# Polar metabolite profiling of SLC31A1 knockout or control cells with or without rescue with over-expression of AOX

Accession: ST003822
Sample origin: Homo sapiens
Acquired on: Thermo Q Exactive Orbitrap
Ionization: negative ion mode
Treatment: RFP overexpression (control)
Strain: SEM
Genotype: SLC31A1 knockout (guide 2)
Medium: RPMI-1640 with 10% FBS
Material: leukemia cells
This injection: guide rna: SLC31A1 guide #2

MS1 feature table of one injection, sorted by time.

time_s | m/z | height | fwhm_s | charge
596 | 294.050 | 4.4e5 | 12 | -
596 | 152.981 | 3.5e5 | 22 | -
596 | 586.993 | 1.6e5 | 6 | -
596 | 559.098 | 1.5e5 | 10 | 1
596 | 115.040 | 1.5e5 | 68 | -
596 | 174.013 | 1.3e5 | 24 | -
596 | 259.985 | 1.2e5 | 4 | -
596 | 361.041 | 1.2e5 | 16 | -
596 | 308.982 | 1.2e5 | 4 | -
596 | 601.073 | 1.1e5 | 6 | -
596 | 397.044 | 1.1e5 | 12 | -
596 | 483.080 | 1.1e5 | 4 | -
596 | 380.052 | 1.1e5 | 24 | -
596 | 338.074 | 1.0e5 | 4 | -
596 | 284.042 | 9.7e4 | 13 | -
596 | 84.017 | 9.5e4 | 6 | -
596 | 641.028 | 9.4e4 | 12 | -
596 | 558.101 | 7.6e4 | 7 | -
597 | 231.051 | 1.2e6 | 11 | -
597 | 249.026 | 1.1e5 | 21 | -
597 | 362.042 | 8.9e4 | 13 | -
598 | 302.534 | 5.2e5 | 14 | -
598 | 175.017 | 1.5e5 | 6 | -
598 | 258.039 | 1.4e5 | 9 | -
598 | 140.983 | 1.2e5 | 28 | -
598 | 128.007 | 1.1e5 | 23 | -
598 | 147.078 | 1.1e5 | 12 | -
598 | 84.009 | 9.3e4 | 41 | -
599 | 417.053 | 5.8e5 | 12 | -
599 | 112.988 | 5.8e5 | 6 | -
599 | 440.999 | 2.3e5 | 12 | 1
599 | 199.171 | 1.5e5 | 66 | -
599 | 232.055 | 1.5e5 | 9 | -
599 | 400.046 | 1.0e5 | 13 | -
599 | 253.050 | 8.8e4 | 12 | -
599 | 315.036 | 8.7e4 | 10 | -
600 | 424.043 | 7.4e5 | 9 | -
600 | 406.032 | 6.8e5 | 10 | -
600 | 613.144 | 1.6e5 | 9 | 1
600 | 479.085 | 1.4e5 | 24 | -
601 | 98.025 | 2.6e5 | 142 | -
601 | 755.081 | 2.0e5 | 9 | -
601 | 377.035 | 1.3e5 | 6 | -
601 | 656.026 | 1.1e5 | 12 | 1
601 | 129.030 | 1.1e5 | 27 | -
601 | 531.051 | 9.4e4 | 10 | -
601 | 152.035 | 9.4e4 | 33 | -
601 | 123.056 | 8.7e4 | 7 | -
602 | 201.004 | 8.7e5 | 19 | -
602 | 399.042 | 5.7e5 | 16 | -
602 | 207.004 | 1.4e5 | 10 | -
602 | 421.025 | 1.4e5 | 11 | -
602 | 170.010 | 1.3e5 | 7 | -
602 | 593.101 | 1.0e5 | 21 | -
602 | 157.087 | 1.0e5 | 7 | -
602 | 233.011 | 9.8e4 | 16 | -
602 | 151.052 | 9.0e4 | 18 | -
604 | 127.004 | 1.4e6 | 4 | -
604 | 634.048 | 4.0e5 | 13 | 1
604 | 76.012 | 3.5e5 | 13 | -
604 | 72.993 | 2.5e5 | 12 | -
604 | 115.076 | 1.5e5 | 90 | -
604 | 77.013 | 1.2e5 | 12 | -
604 | 438.023 | 1.0e5 | 12 | -
604 | 171.067 | 1.0e5 | 29 | -
604 | 263.089 | 8.5e4 | 14 | -
604 | 165.067 | 8.1e4 | 21 | -
604 | 864.051 | 7.5e4 | 6 | -
605 | 598.104 | 1.6e5 | 8 | -
605 | 549.094 | 1.2e5 | 15 | -
605 | 456.993 | 1.1e5 | 9 | 1
605 | 289.069 | 7.4e4 | 12 | -
605 | 118.998 | 2.3e5 | 10 | -
605 | 438.983 | 1.8e5 | 10 | 1
605 | 154.003 | 1.5e5 | 9 | -
605 | 189.021 | 1.4e5 | 13 | -
605 | 142.015 | 1.3e5 | 32 | -
605 | 134.025 | 1.0e5 | 12 | -
605 | 153.946 | 8.6e4 | 51 | -
605 | 223.025 | 8.5e4 | 10 | -
605 | 102.020 | 8.2e4 | 6 | -
606 | 422.027 | 1.3e6 | 13 | -
606 | 437.020 | 6.3e5 | 12 | -
606 | 228.997 | 4.2e5 | 16 | -
607 | 163.030 | 2.8e5 | 7 | -
607 | 251.041 | 2.1e5 | 23 | -
607 | 197.995 | 1.7e5 | 9 | -
607 | 163.018 | 1.4e5 | 7 | -
607 | 246.062 | 8.8e4 | 10 | -
607 | 99.020 | 7.8e4 | 10 | -
607 | 197.913 | 7.4e4 | 15 | -
608 | 459.003 | 8.7e4 | 11 | -
608 | 452.993 | 1.3e5 | 10 | -
608 | 207.005 | 1.2e5 | 11 | -
608 | 207.023 | 1.2e5 | 9 | -
608 | 121.041 | 1.1e5 | 41 | -
608 | 140.035 | 9.8e4 | 36 | -
608 | 602.988 | 9.1e4 | 9 | -
608 | 287.041 | 8.0e4 | 17 | -
608 | 258.985 | 7.6e4 | 6 | -
